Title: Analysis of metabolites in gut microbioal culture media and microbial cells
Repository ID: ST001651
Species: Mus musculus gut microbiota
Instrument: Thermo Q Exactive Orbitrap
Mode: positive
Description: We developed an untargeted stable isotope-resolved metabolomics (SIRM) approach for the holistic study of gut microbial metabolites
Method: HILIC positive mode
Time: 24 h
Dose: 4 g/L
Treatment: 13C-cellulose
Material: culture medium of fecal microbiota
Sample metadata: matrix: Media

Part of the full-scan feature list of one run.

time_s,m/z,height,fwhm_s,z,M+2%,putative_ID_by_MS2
486,260.0077,3.4e7,13,1,14,
486,179.1210,2.7e7,27,-,-,
488,391.1273,7.5e6,11,1,-,
488,178.1176,6.8e6,29,-,-,
488,176.1109,6.0e6,29,-,-,
492,175.1076,3.8e7,27,-,-,
492,244.1288,2.2e7,11,1,-,
493,263.0692,1.2e9,11,1,4,C9H15N2O5S+
493,146.0270,7.5e7,11,1,5,
493,177.1143,5.2e7,29,-,-,
493,181.1276,1.1e7,29,-,-,
493,145.0607,7.9e6,13,1,-,
495,181.0606,3.3e7,13,1,-,
495,318.1290,8.8e6,11,1,-,
495,268.0633,5.7e6,19,1,-,C12H14NO4S+
496,212.0949,7.4e7,70,1,1,C7H18NO4S+
496,173.0556,1.5e7,13,-,-,C6H9N2O4+
496,247.1286,9.1e6,19,1,-,C10H19N2O5+
496,182.0447,6.8e6,10,1,-,
498,192.0865,1.9e7,17,1,-,C7H14NO5+
498,211.1075,8.6e6,11,1,-,
498,250.0931,5.7e6,13,1,-,
499,249.0901,7.1e6,27,-,-,C9H17N2O4S+
499,222.0970,6.0e6,11,-,-,C8H16NO6+
500,282.0564,1.7e7,14,1,9,
500,279.0463,1.2e7,14,1,10,
500,256.0924,8.4e6,11,1,-,
503,166.0862,1.9e7,6,1,-,
503,120.0810,8.9e6,7,-,-,
505,170.0559,2.9e7,10,1,-,C6H8N3O3+
505,290.1342,1.0e7,10,1,-,
505,132.0656,6.2e6,29,1,-,
506,380.1115,5.0e7,10,1,4,
506,176.0917,1.3e7,10,1,-,C7H14NO4+
506,325.0847,5.8e6,13,1,-,C14H17N2O5S+
507,340.1246,1.8e7,10,1,4,
509,190.1073,7.2e6,11,1,-,
510,198.0872,3.6e7,10,1,4,C8H12N3O3+
510,174.0760,2.0e7,10,1,-,
510,147.0222,1.9e7,50,-,-,
510,166.0532,9.0e6,11,-,-,
510,176.0828,6.0e6,9,-,-,
510,128.0707,6.0e6,11,1,30,
512,199.0825,1.6e7,10,1,-,
512,162.0760,7.2e6,11,1,-,
512,270.0460,6.9e6,11,1,13,
512,86.0606,5.8e6,24,1,9,
513,289.0483,4.9e7,10,1,4,C10H13N2O6S+
513,293.0796,3.7e7,10,1,4,C10H17N2O6S+
513,166.0861,1.4e7,6,-,-,C9H12NO2+
513,120.0809,8.3e6,6,-,-,
515,263.0692,2.6e8,10,1,4,C9H15N2O5S+
515,275.1232,1.5e7,10,1,-,
515,279.1368,9.3e6,7,-,-,
515,141.9957,7.9e6,34,-,-,
515,163.0535,7.4e6,44,-,-,C5H11N2O2S+
516,257.9919,2.5e8,10,1,13,C6H12NO4S3+
516,160.0062,7.5e7,34,1,5,C5H6NO3S+
516,275.0691,6.4e7,9,1,5,C10H15N2O5S+
516,117.0548,3.0e7,7,1,-,
516,163.0599,2.5e7,10,1,-,
516,277.1300,2.0e7,7,-,-,
516,76.0400,1.1e7,6,-,-,
516,114.0011,9.9e6,34,-,-,C4H4NOS+
516,285.9866,9.9e6,10,1,14,
516,99.0445,9.4e6,10,-,-,C5H7O2+
516,278.1333,8.8e6,9,-,-,
516,178.0167,7.8e6,41,-,-,
516,280.1400,7.3e6,10,-,-,
516,329.0907,6.7e6,9,-,-,C12H17N4O5S+
517,320.0906,5.1e7,10,1,4,C11H18N3O6S+
517,147.0222,5.0e7,13,1,5,
517,151.9834,1.2e7,10,-,-,
519,129.0659,2.1e7,11,1,-,
519,170.0671,1.1e7,14,1,-,
520,220.0636,3.2e8,9,1,4,C8H14NO4S+
520,228.0356,1.2e7,10,-,-,
520,200.0664,9.9e6,9,1,-,C7H10N3O4+
520,120.9778,8.6e6,9,-,-,
520,156.0477,8.1e6,9,-,-,C7H10NOS+
520,192.9987,7.8e6,10,-,-,
522,249.0536,2.8e8,9,1,4,C8H13N2O5S+
522,320.1446,1.2e8,10,1,2,
522,230.1132,4.9e7,9,1,-,
522,134.0812,1.5e7,23,1,-,C5H12NO3+
522,355.1969,1.3e7,14,1,-,
522,230.0957,7.4e6,13,-,-,
523,309.1188,3.3e7,10,1,2,
523,148.0603,2.0e7,10,-,-,
523,297.1188,1.6e7,10,1,-,C12H17N4O5+
523,336.0853,6.9e6,9,-,-,
523,213.0869,6.6e6,10,-,-,
525,118.1228,2.1e7,10,1,-,
525,102.1281,2.0e7,9,1,-,
526,259.1285,3.8e8,10,1,1,
526,168.0766,3.0e8,9,1,1,
526,178.0709,5.8e7,11,1,-,C6H12NO5+
526,187.0712,2.5e7,9,1,-,C7H11N2O4+
526,74.0971,2.4e7,34,1,-,
526,213.1232,1.3e7,10,1,-,
526,197.0919,1.1e7,10,-,-,C9H13N2O3+
526,320.1274,9.9e6,10,1,10,
526,476.2163,8.0e6,19,-,-,
526,269.9918,6.4e6,10,-,-,
527,366.0959,2.3e7,7,1,6,
527,162.0760,1.6e7,7,1,-,
527,132.0655,1.4e7,11,1,-,
527,221.0588,1.3e7,7,-,-,
527,106.0502,8.7e6,7,-,-,C3H8NO3+
527,245.9920,6.7e6,7,-,-,
527,214.1071,6.3e6,7,-,-,
527,223.0655,5.7e6,9,-,-,
529,279.0641,1.2e8,7,1,5,
529,290.0994,3.5e7,7,-,-,
529,208.0814,1.3e7,7,-,-,C7H14NO6+
529,226.0819,1.0e7,7,-,-,
529,243.9763,9.6e6,7,-,-,
529,132.0767,7.6e6,7,-,-,
529,252.1074,6.9e6,7,-,-,
529,232.0272,6.1e6,6,-,-,
530,206.0480,1.3e8,7,1,25,C7H12NO4S+
530,254.0768,5.8e7,7,1,2,
530,120.0657,4.8e7,7,1,-,C4H10NO3+
530,72.0815,4.1e7,23,-,-,
530,305.1709,2.6e7,10,2,-,
530,305.0797,2.0e7,11,1,8,
530,210.0614,1.9e7,7,-,-,
530,240.0976,1.8e7,6,1,-,C10H14N3O4+
530,247.1285,1.1e7,10,1,-,
530,102.0553,9.0e6,14,-,-,
530,282.1178,8.8e6,7,1,-,
530,204.0323,8.4e6,7,-,-,
530,74.0608,7.0e6,7,-,-,
530,265.0306,6.6e6,10,-,-,
530,208.0094,6.4e6,9,-,-,
532,192.0323,4.6e8,9,1,5,C6H10NO4S+
532,226.0200,2.5e8,9,1,9,C6H12NO4S2+
532,230.1860,4.2e7,10,1,-,
532,232.1927,3.5e7,10,1,18,
532,89.1078,2.4e7,7,1,-,
532,232.1112,9.5e6,9,-,-,
532,208.9936,5.7e6,9,-,-,
536,90.0555,1.4e7,4,-,-,
536,156.0767,9.2e6,9,1,-,
537,92.0621,6.7e6,4,-,-,
543,90.0555,8.2e7,7,1,27,
543,91.0588,5.7e6,10,-,-,
545,173.1648,2.2e7,31,-,-,C9H21N2O+
545,134.0812,1.3e7,11,1,8,
549,129.0660,6.9e6,11,1,-,C5H9N2O2+
550,74.0972,1.7e7,21,-,-,
552,260.9995,4.0e7,11,1,9,
552,89.1079,1.5e7,26,-,-,
552,190.0709,9.9e6,14,1,12,C7H12NO5+
552,212.0045,6.7e6,13,1,10,
552,306.0572,6.5e6,11,1,10,
555,120.0657,1.2e7,11,1,8,C4H10NO3+
555,148.0604,1.1e7,7,-,-,
555,147.0764,7.8e6,7,1,7,
556,130.0500,1.6e7,19,1,-,
557,273.0028,7.0e6,16,1,14,C6H13N2O4S3+
559,147.0763,9.2e6,6,1,6,
559,483.2554,6.1e6,20,1,-,C21H35N6O7+
563,148.0603,2.4e7,10,1,5,
565,146.0923,2.6e7,13,1,-,
565,548.2012,1.2e7,23,1,5,
565,90.0555,9.3e6,6,-,-,
567,104.0709,1.3e7,7,-,-,C4H10NO2+
575,90.0554,6.1e7,9,-,-,
576,100.0761,1.3e7,9,-,-,
577,90.0555,6.6e7,13,1,7,
577,89.1079,1.1e7,21,-,-,
577,86.0606,8.5e6,11,1,-,C4H8NO+
579,104.0709,3.8e7,14,1,1,
579,87.0446,9.5e6,11,1,-,
579,119.0897,9.5e6,7,-,-,
582,86.0606,6.0e6,10,-,-,
583,118.0864,1.7e8,16,1,1,
583,101.0601,2.7e7,16,1,1,C5H9O2+
583,100.0761,1.8e7,13,1,2,
583,508.2428,1.8e7,17,1,-,
583,119.0897,1.0e7,11,1,10,
585,420.1427,8.1e7,16,1,4,C16H26N3O8S+
585,537.2215,2.0e7,11,1,5,
590,146.0269,5.7e7,16,1,10,C5H8NO2S+
592,89.1078,1.1e7,9,-,-,
593,192.0323,1.8e8,16,1,7,C6H10NO4S+
596,206.0116,1.8e7,11,1,5,C6H8NO5S+
596,74.0971,1.5e7,24,-,-,
597,72.0815,2.3e7,60,-,-,
597,89.1079,1.3e7,13,-,-,
597,134.0812,9.6e6,11,1,-,C5H12NO3+
602,176.1029,2.3e7,11,1,1,Citrulline; C6H13N3O3 [M+H]+
602,159.0764,1.5e7,11,1,-,C6H11N2O3+
607,72.0816,1.9e7,7,-,-,
607,244.1401,6.6e6,14,1,3,
609,74.0971,2.0e7,23,-,-,
609,241.0308,1.9e7,13,1,10,
616,234.0428,6.0e6,11,1,4,C8H12NO5S+
625,134.0812,1.6e7,14,1,-,C5H12NO3+
625,148.1331,9.4e6,20,1,-,
626,159.1491,2.3e7,21,1,-,C8H19N2O+
626,126.0009,1.7e7,11,1,4,
626,144.0113,1.6e7,11,1,5,
628,161.1558,1.0e7,21,1,-,
629,188.0011,1.1e7,46,1,4,C6H6NO4S+
629,269.1352,6.8e6,11,1,-,C10H17N6O3+
633,253.1179,9.1e6,9,1,-,C12H17N2O4+
639,178.0168,2.4e7,11,1,5,C5H8NO4S+
639,74.0972,1.7e7,9,-,-,
639,132.0115,1.4e7,13,1,4,
640,282.0638,6.3e6,10,1,32,C9H16NO7S+
642,235.0381,1.3e7,11,1,5,C7H11N2O5S+
646,208.0273,8.1e6,11,1,4,C6H10NO5S+
653,201.9837,1.5e7,11,1,9,Cysteine-S-sulfate; C3H7NO5S2 [M+H]+
655,74.0972,1.8e7,19,-,-,
663,361.9848,8.1e6,16,1,17,
666,74.0972,2.0e7,11,-,-,
666,247.1398,9.0e6,13,1,-,C9H19N4O4+
669,89.0425,5.7e6,9,-,-,
676,74.0971,2.2e7,4,-,-,
678,89.0425,1.2e7,16,1,5,
678,106.0688,1.0e7,11,1,5,C4H12NS+
693,145.1335,8.3e7,16,1,-,
693,147.1401,3.8e7,20,-,-,
693,128.1070,1.7e7,16,1,-,C7H14NO+
693,148.1434,1.1e7,16,-,-,
693,130.1137,7.2e6,14,-,-,
693,361.9847,6.6e6,11,1,18,
695,89.1078,6.4e6,6,-,-,
702,74.0971,3.0e7,10,-,-,
702,321.0745,2.1e7,11,1,4,C11H17N2O7S+
702,89.1078,6.6e6,7,-,-,
705,72.0815,1.3e7,34,-,-,
706,89.1078,7.6e6,13,1,-,
711,74.0971,2.9e7,7,-,-,
715,74.0971,3.1e7,23,-,-,
716,89.1078,7.2e6,16,-,-,
722,226.1546,4.8e7,24,1,1,C11H20N3O2+
725,392.0316,1.2e7,11,1,18,
728,364.0003,1.2e7,11,1,17,
728,240.9653,7.7e6,11,1,12,
736,385.0184,2.4e7,11,1,12,
741,212.1390,6.0e7,24,1,-,C10H18N3O2+
742,121.0649,6.5e6,20,1,-,C8H9O+
742,76.0763,5.6e6,6,-,-,
748,114.0916,1.1e7,6,1,-,C6H12NO+
749,131.1179,5.1e7,6,1,-,N-acetylputrescine; C6H14N2O [M+H]+
749,89.1078,6.6e6,10,-,-,
755,116.0982,4.6e7,6,-,-,
755,134.1278,6.7e6,4,-,-,
756,72.0815,1.4e7,7,-,-,
756,89.1078,6.4e6,40,-,-,
759,76.0763,2.2e7,17,1,2,
762,114.0915,1.4e8,9,-,-,
768,115.0949,2.5e7,19,-,-,
768,117.1017,8.6e6,9,-,-,
774,131.1179,8.7e8,19,1,1,
774,133.1244,6.5e8,19,1,-,
774,114.0915,1.9e8,11,1,-,
774,116.0982,1.7e8,31,-,-,
774,132.1211,1.0e8,19,-,-,
774,72.0815,1.9e7,16,-,-,
774,100.0760,6.6e6,7,1,-,C5H10NO+
778,100.0760,7.2e6,11,1,-,C5H10NO+
779,131.1179,8.1e8,14,1,1,
779,133.1244,6.1e8,10,1,-,
779,114.0915,1.9e8,10,-,-,
781,119.1090,7.7e6,19,-,-,
784,72.0815,1.6e7,9,-,-,
788,132.1212,7.3e7,10,-,-,
788,74.0971,2.6e7,10,-,-,
789,117.1021,7.0e6,9,-,-,
789,100.0760,6.2e6,16,-,-,C5H10NO+
794,74.0971,2.5e7,6,-,-,
794,134.1278,1.0e7,10,-,-,
796,89.1078,6.7e6,7,-,-,
802,74.0971,2.9e7,13,-,-,
808,74.0972,2.7e7,6,-,-,
816,89.1078,7.8e6,6,-,-,
821,74.0971,3.6e7,19,-,-,
822,72.0816,1.4e7,9,-,-,
828,72.0815,1.6e7,9,1,-,
828,144.0807,8.8e6,22,1,1,
828,89.1078,8.7e6,17,1,-,
831,72.0815,1.3e7,7,-,-,
835,144.0807,7.8e6,27,-,-,
839,114.0915,5.6e6,36,-,-,C6H12NO+
841,86.0969,9.4e6,16,-,-,C5H12N+
847,89.1078,8.0e6,20,-,-,
849,200.1391,2.3e7,29,1,-,C9H18N3O2+
854,74.0972,3.0e7,6,-,-,
855,254.1607,1.1e7,44,1,1,
855,86.0970,9.4e6,19,1,-,C5H12N+
855,203.1500,6.8e6,17,1,7,C8H18N4O2 [M+H]+
857,74.0971,3.4e7,9,-,-,
857,147.1127,6.5e6,19,1,2,C6H15N2O2+
859,72.0815,2.1e7,26,-,-,
862,86.0970,7.0e6,9,-,-,C5H12N+
872,72.0815,4.1e7,6,1,-,
874,74.0971,3.4e7,19,-,-,
875,72.0815,6.8e7,6,-,-,
877,230.1496,1.6e7,19,1,-,C10H20N3O3+
877,89.1078,6.0e6,17,-,-,
882,72.0816,9.3e7,6,1,-,
882,74.0971,2.9e7,4,-,-,
885,72.0815,9.3e7,9,1,-,
892,72.0815,8.2e7,14,1,-,
894,89.1078,7.6e6,11,-,-,
895,74.0971,3.6e7,7,1,3,
904,74.0971,4.9e7,10,1,-,
905,102.1280,5.6e6,27,-,-,
908,257.1602,6.7e6,23,1,-,C11H21N4O3+
911,74.0971,3.0e7,4,-,-,
914,74.0971,3.9e7,14,-,-,
914,230.1495,1.6e7,22,1,-,C10H20N3O3+
914,89.1078,8.3e6,20,-,-,
917,89.1079,5.8e6,9,-,-,
923,266.1606,1.4e7,22,1,-,
928,74.0971,3.9e7,9,-,-,
930,186.1235,2.4e7,17,1,1,C8H16N3O2+
931,89.1078,6.6e6,39,-,-,
940,252.1337,1.9e7,19,1,1,C12H18N3O3+
947,74.0971,4.1e7,20,-,-,
953,74.0971,3.9e7,4,-,-,
957,243.1447,3.3e7,24,1,1,
957,216.1339,2.6e7,32,1,1,C9H18N3O3+
957,175.1439,1.2e7,17,1,1,C8H19N2O2+
968,74.0971,4.6e7,14,-,-,
971,72.0815,1.2e7,23,-,-,
971,89.1078,6.2e6,7,-,-,
974,72.0815,1.1e7,7,-,-,
981,133.5842,8.6e6,16,-,-,
983,74.0971,4.2e7,9,-,-,
984,266.1606,3.7e7,22,1,1,
987,147.1126,9.1e6,17,1,1,C6H15N2O2+
988,74.0971,4.7e7,17,-,-,
1000,228.1452,1.9e7,40,-,-,C9H18N5O2+
1000,89.1078,6.0e6,9,-,-,
1010,89.1078,6.0e6,19,-,-,
1023,72.0815,1.2e7,49,-,-,
1023,89.1078,5.9e6,7,-,-,
1024,175.1187,5.8e6,20,1,2,Arginine; C6H14N4O2 [M+H]+
1033,74.0971,4.3e7,19,-,-,
1033,285.1663,1.2e7,27,1,1,
1033,89.1078,5.9e6,16,-,-,
1034,72.0816,1.0e7,10,-,-,
1044,74.0971,4.0e7,7,-,-,
1044,258.1556,1.1e7,49,1,1,C10H20N5O3+
1053,74.0971,4.2e7,7,-,-,
1053,89.1078,5.7e6,23,-,-,
1057,74.0971,4.5e7,10,-,-,
1060,89.1078,5.9e6,13,-,-,
1062,72.0815,1.2e7,11,-,-,
1066,74.0971,4.2e7,7,-,-,
1069,72.0815,8.9e6,7,-,-,
1070,89.1078,5.7e6,9,-,-,
1080,74.0971,5.0e7,23,-,-,
1082,72.0815,1.0e7,11,-,-,
1082,271.1507,9.9e6,45,1,-,C10H19N6O3+
1086,72.0815,9.7e6,9,-,-,
1093,214.1294,1.7e7,29,1,-,
1099,244.1399,1.5e7,36,1,1,C9H18N5O3+
1111,74.0971,4.6e7,26,-,-,
1116,72.0815,8.7e6,13,1,-,
1119,74.0971,5.0e7,6,-,-,
1122,74.0971,4.2e7,10,-,-,
1126,72.0815,9.5e6,5,-,-,
1128,74.0971,4.9e7,6,-,-,
1139,72.0816,9.3e6,6,-,-,
1147,74.0971,4.9e7,28,-,-,
1147,72.0815,8.7e6,9,1,2,
1151,72.0816,8.3e6,7,-,-,
1157,74.0971,4.2e7,6,-,-,
1162,72.0816,6.4e6,10,-,-,
1164,74.0971,4.8e7,14,-,-,
1164,72.0815,8.5e6,6,-,-,
1167,72.0816,7.6e6,9,-,-,
1174,72.0815,8.3e6,26,1,2,
1183,74.0971,5.4e7,17,-,-,
1193,74.0971,4.9e7,6,-,-,
1194,72.0815,7.9e6,12,1,2,
1212,74.0971,5.1e7,10,-,-,
1216,72.0815,7.2e6,16,1,2,
1220,74.0971,4.9e7,8,-,-,
1239,74.0971,4.5e7,4,-,-,
1243,74.0971,4.7e7,9,-,-,
1250,74.0971,5.0e7,14,-,-,
